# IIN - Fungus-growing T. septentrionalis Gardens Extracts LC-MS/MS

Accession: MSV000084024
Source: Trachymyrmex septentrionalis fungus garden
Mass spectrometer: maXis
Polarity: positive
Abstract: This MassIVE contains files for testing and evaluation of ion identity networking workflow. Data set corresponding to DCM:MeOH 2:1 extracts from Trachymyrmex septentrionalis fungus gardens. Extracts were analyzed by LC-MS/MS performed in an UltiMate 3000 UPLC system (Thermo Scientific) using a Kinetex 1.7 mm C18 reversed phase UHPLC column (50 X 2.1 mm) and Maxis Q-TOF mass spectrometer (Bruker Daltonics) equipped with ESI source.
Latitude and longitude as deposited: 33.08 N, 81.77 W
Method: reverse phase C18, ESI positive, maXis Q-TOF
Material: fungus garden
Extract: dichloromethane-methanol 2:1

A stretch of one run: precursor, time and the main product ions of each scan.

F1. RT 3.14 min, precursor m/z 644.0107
Ion m/z: 644.0178 627.2590 619.9695 603.0259 602.0260 584.2649 560.0374 520.0401 518.0260 502.0029 453.1917 321.0729 313.0028 299.2104 241.8993 214.9929 195.0219 190.0438
RA: 97.4 13.7 14.7 36.9 100.0 13.9 16.0 12.6 15.3 11.1 10.9 16.5 12.1 14.8 10.9 10.8 12.7 11.4

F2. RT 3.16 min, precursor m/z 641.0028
Ion m/z: 640.9968 638.9882 631.4877 604.0314 603.0243 602.0224 582.0195 571.9808 540.0180 535.6400 527.6864 519.9799 518.0100 413.1247 370.9695 352.9385 320.0031 217.0723
RA: 23.5 7.3 8.6 8.5 28.5 100.0 7.6 6.9 7.0 7.7 7.6 6.8 6.6 9.7 8.1 8.1 10.3 6.8

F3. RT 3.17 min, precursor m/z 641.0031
Ion m/z: 640.9940 638.9791 633.0061 631.0264 622.0269 619.9556 616.1461 603.0182 602.0231 596.0123 583.0567 564.0898 540.0006 517.9929 494.9435 375.1612 339.9786 136.0627
RA: 13.0 13.6 7.5 8.0 5.7 6.2 7.8 26.7 100.0 6.3 5.9 5.4 11.1 6.1 10.9 5.3 7.8 11.8

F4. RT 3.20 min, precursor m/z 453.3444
Ion m/z: 453.3501 436.3037 435.3295 355.2406 336.2252 327.2006 326.2827 323.2266 317.2103 309.2535 296.9872 240.9068 227.2807 226.1844 210.1428 209.1656 160.0396 100.1120
RA: 100.0 11.5 11.8 13.9 16.5 9.2 18.5 17.0 10.6 9.8 10.0 8.8 11.0 9.6 33.8 45.9 10.0 26.3

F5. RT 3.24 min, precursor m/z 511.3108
Ion m/z: 509.2498 410.8419 408.8335 365.2195 338.8508 299.1992 277.0444 242.0994 215.1286 213.1250 205.1138 193.0595 179.0784 159.1192 158.1164 149.0520 147.0466 116.0717
RA: 7.1 9.2 12.0 8.4 10.3 7.7 10.4 7.7 10.6 32.4 9.1 10.4 9.2 8.8 100.0 9.2 10.3 8.3

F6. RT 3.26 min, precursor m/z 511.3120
Ion m/z: 451.1808 421.1221 392.1571 364.2155 320.8325 299.2050 277.1691 275.1722 271.2021 271.1721 236.9200 214.1274 213.1230 204.1037 158.1150 115.1495
RA: 6.3 12.7 5.8 9.4 11.3 12.7 11.3 8.2 7.3 15.5 13.6 33.1 100.0 16.6 47.0 7.3

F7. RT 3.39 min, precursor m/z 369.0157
Ion m/z: 309.3358 303.3636 297.2692 293.0883 259.2423 247.9303 230.0775 223.0571 214.9240 190.1236 178.8832 138.9896 128.1201 120.9828
RA: 30.2 68.8 46.2 53.8 62.3 67.9 52.8 50.0 43.4 59.4 37.7 88.7 87.7 100.0

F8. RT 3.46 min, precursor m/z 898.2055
Ion m/z: 885.1331 713.9858 705.9899 644.0099 485.2723 362.0818 308.9903 280.0839 279.1320 278.1829 278.1359 278.1054 277.1778 275.8940 275.1647 240.9033 218.1129 193.1139
RA: 6.5 13.7 8.0 46.8 10.5 11.7 5.9 5.9 6.9 18.9 64.9 6.5 100.0 6.4 11.6 7.6 19.1 5.9

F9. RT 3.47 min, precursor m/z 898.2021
Ion m/z: 715.9529 645.0195 644.0173 279.1859 278.1807 278.1378 277.2610 277.1769 277.0979 218.1193 144.1048
RA: 2.0 2.1 15.9 3.7 14.3 10.1 3.3 100.0 2.6 4.4 2.6

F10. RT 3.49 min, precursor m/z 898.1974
Ion m/z: 646.0212 645.0272 644.0143 619.1654 585.0491 578.0038 550.6299 472.7874 448.0294 429.0935 310.1844 278.1846 278.1443 277.1775 273.1494 222.9355 219.1176 218.1115
RA: 5.2 3.9 15.9 2.6 3.9 3.9 3.1 2.8 2.8 3.3 3.5 13.5 2.8 100.0 5.1 3.1 2.6 5.9

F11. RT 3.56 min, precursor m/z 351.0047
Ion m/z: 332.9009 293.1639 276.9833 270.8814 241.0839 239.1117 238.0789 193.1059 192.0997 192.0721 190.0455 164.0249 142.0726 140.0628 135.0784 133.9596 132.0815 120.0809
RA: 2.3 2.4 2.2 2.1 2.5 2.7 2.7 15.5 100.0 5.2 2.6 2.9 3.5 3.2 4.3 2.3 39.4 2.3

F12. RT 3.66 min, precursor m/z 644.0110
Ion m/z: 644.0073 639.9817 619.9970 603.0360 602.0337 539.9993 417.0058 397.0231 393.9703 390.1355 367.1533 354.1013 351.9716 317.0587 247.9041 205.9802 185.9520 154.8844
RA: 100.0 8.9 8.3 19.2 50.6 14.1 11.0 9.9 15.2 12.3 10.0 11.5 8.7 13.0 10.0 8.4 11.8 9.6
